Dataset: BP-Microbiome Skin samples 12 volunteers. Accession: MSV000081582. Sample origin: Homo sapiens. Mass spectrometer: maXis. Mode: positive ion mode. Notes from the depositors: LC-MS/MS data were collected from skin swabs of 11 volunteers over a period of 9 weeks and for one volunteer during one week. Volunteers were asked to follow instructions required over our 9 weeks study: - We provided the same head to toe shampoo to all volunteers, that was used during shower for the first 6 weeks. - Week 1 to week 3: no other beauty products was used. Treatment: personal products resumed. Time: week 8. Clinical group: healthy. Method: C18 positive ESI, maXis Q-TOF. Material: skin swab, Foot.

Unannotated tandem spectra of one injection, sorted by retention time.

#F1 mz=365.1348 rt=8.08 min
135.116,34|153.128,23|170.048,19|173.071,22|177.016,3|184.888,18|194.021,24|216.926,9|255.145,16|259.088,18|277.139,15|281.157,15|296.857,10|300.968,29|302.363,8|314.685,14|320.879,23|365.134,100

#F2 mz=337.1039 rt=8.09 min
80.947,34|135.000,18|171.081,24|184.883,26|244.849,5|315.105,9|335.198,26|335.258,44|337.103,100

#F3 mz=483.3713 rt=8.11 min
102.065,58|109.064,54|147.115,53|161.086,71|165.125,52|189.105,48|219.136,54|239.143,60|240.152,76|277.215,48|283.174,73|293.200,55|337.108,53|441.171,50|464.395,48|466.377,49|481.345,100|481.372,90

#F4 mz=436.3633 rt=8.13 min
86.100,41|87.042,44|89.062,56|107.068,41|127.158,46|131.000,52|183.211,42|187.114,50|195.114,45|218.925,46|271.207,49|298.164,55|319.076,50|391.337,100|408.829,40|419.371,83|421.352,61|436.359,48

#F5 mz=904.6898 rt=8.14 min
217.140,35|233.906,32|300.809,27|323.248,37|353.239,33|375.238,30|385.224,32|389.296,34|441.288,29|449.190,35|460.963,31|463.347,41|487.296,34|634.225,30|660.408,37|719.451,29|837.567,27|904.682,100

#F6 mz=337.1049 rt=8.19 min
91.056,37|98.976,34|106.060,45|130.068,55|159.114,37|166.161,49|169.015,41|176.818,25|184.891,41|201.906,29|221.145,32|236.091,28|266.260,58|297.166,46|298.209,48|318.158,34|320.858,33|337.106,100

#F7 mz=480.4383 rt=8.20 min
96.084,42|133.087,53|141.167,72|167.026,57|200.198,84|203.142,52|217.122,42|221.956,42|223.127,49|224.192,44|252.962,50|263.238,62|268.259,44|271.263,43|280.261,79|281.266,57|445.359,66|480.439,100

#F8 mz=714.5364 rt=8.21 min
109.099,100|153.162,48|175.140,72|199.094,43|206.115,52|249.132,86|267.059,59|288.191,44|329.212,58|349.275,73|363.263,56|385.239,44|419.318,47|438.311,57|489.070,45|548.167,44|617.508,73|714.542,71

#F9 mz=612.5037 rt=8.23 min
109.068,25|117.092,23|125.142,20|139.084,21|242.843,27|245.185,19|261.108,23|289.072,24|300.806,22|306.209,21|341.237,18|358.185,20|479.411,24|545.842,20|593.454,26|594.510,23|596.474,34|612.497,100

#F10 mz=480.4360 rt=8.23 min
82.910,39|116.051,36|133.086,83|133.997,40|140.068,36|150.075,49|239.146,100|242.215,38|275.058,47|281.267,80|314.318,48|332.825,47|344.292,38|357.327,45|445.362,45|462.430,49|463.400,67|480.437,51

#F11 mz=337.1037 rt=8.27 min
87.042,26|169.991,32|184.886,23|228.910,47|252.880,41|275.245,29|279.124,53|319.268,33|335.152,38|337.104,100

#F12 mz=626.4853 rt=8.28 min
89.060,41|133.090,36|137.094,30|139.108,34|141.072,41|187.109,33|196.095,26|214.168,32|215.141,44|237.118,30|365.254,29|443.813,33|477.337,29|537.426,31|539.437,33|593.420,28|623.467,29|626.489,100

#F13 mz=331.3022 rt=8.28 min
77.007,67|94.948,5|113.074,51|124.081,55|128.106,36|149.059,100|149.096,46|162.910,39|169.193,39|171.977,54|236.253,46|245.804,88|262.121,45|286.849,33|299.903,46|302.117,46|315.175,29|328.794,15

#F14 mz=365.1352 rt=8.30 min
110.920,43|125.128,41|126.932,18|133.088,44|149.023,43|150.034,39|167.139,50|184.889,81|194.870,35|223.101,47|247.137,41|251.122,36|284.300,35|299.195,37|307.152,44|335.850,48|363.244,41|365.139,100

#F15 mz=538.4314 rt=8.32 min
89.060,40|106.050,40|121.103,40|161.096,54|177.112,43|178.126,60|201.155,43|205.099,50|213.235,46|247.169,42|261.111,40|299.735,44|306.240,42|314.265,57|328.228,44|343.319,43|493.408,62|538.431,100

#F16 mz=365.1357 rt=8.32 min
80.947,37|131.102,52|149.023,42|150.022,32|151.093,39|164.077,53|166.120,56|184.886,29|226.956,32|227.178,44|243.107,34|279.118,35|282.175,30|298.875,37|320.847,39|347.320,51|347.828,38|365.136,100

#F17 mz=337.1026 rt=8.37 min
120.983,20|127.071,24|142.177,24|154.145,2|184.889,10|185.890,15|213.192,14|221.139,24|226.992,15|249.258,21|337.102,100

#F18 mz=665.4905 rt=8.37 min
115.070,38|117.090,44|161.096,45|173.126,49|185.218,35|190.916,43|219.178,36|226.954,50|227.199,35|241.170,38|262.189,43|307.149,36|309.271,32|345.152,37|353.230,40|356.914,36|619.038,35|665.500,100

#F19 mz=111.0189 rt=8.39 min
98.007,27|99.512,75|100.011,15|100.308,19|100.510,25|100.547,13|108.517,100|109.021,33|109.514,42

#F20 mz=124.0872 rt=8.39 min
108.068,13|124.088,100

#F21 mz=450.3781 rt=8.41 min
98.958,38|133.081,35|139.110,30|173.100,37|195.118,48|196.121,59|205.113,30|214.905,35|331.963,40|334.874,40|337.112,39|399.354,33|402.112,40|405.358,100|433.344,45|435.390,35|448.399,31|450.379,71

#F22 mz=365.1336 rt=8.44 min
129.089,15|149.023,25|151.095,13|158.966,17|201.158,12|206.897,15|221.157,24|261.857,12|262.868,16|334.718,24|338.094,15|346.006,10|346.302,14|363.282,5|365.138,100

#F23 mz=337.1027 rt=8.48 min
184.891,21|189.088,24|207.942,3|213.113,21|215.036,6|225.133,15|240.245,14|268.966,14|280.178,28|284.212,32|287.810,11|294.192,21|296.152,19|335.180,27|335.209,17|335.260,16|337.101,100

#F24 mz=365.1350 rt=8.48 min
80.952,47|173.149,31|175.072,33|226.947,34|252.877,19|318.860,28|321.264,21|347.146,20|347.327,16|348.302,26|363.267,23|365.135,100

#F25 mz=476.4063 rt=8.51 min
90.978,100|96.092,66|130.968,61|149.098,69|151.117,55|156.116,55|163.154,64|179.181,51|190.164,53|192.146,61|210.957,62|217.196,90|258.199,65|311.294,62|313.209,59|319.250,62|365.171,51|379.114,51

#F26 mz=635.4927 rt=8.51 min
117.089,44|138.139,38|183.017,42|185.132,45|187.098,38|201.166,84|203.182,61|270.975,41|305.169,50|329.245,100|343.198,49|349.197,39|377.197,40|442.307,44|559.375,47|628.939,44|629.448,40|635.491,63

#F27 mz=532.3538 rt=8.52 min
103.052,55|125.093,63|159.877,46|201.127,49|210.120,46|245.073,51|250.121,49|261.005,47|275.153,48|312.748,62|329.248,49|347.112,51|390.297,46|403.204,100|403.257,64|429.083,53|515.320,56|515.360,63

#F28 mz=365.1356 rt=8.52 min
80.947,24|86.091,13|89.055,18|149.023,13|208.895,16|221.962,14|233.229,19|242.862,32|265.146,16|279.271,17|289.154,13|297.234,13|335.318,17|347.935,12|351.247,12|363.240,16|363.358,14|365.136,100

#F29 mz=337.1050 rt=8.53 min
89.060,36|133.083,17|135.974,29|151.095,28|243.045,4|256.258,55|257.273,36|295.161,33|296.142,45|298.281,26|298.312,24|309.148,28|321.243,13|324.085,23|335.205,34|337.104,100

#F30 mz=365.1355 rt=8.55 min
84.935,36|107.087,50|117.837,20|149.025,49|165.161,31|183.181,36|184.888,26|217.064,18|251.148,4|263.055,28|347.379,24|349.357,36|363.059,36|363.278,34|365.134,100
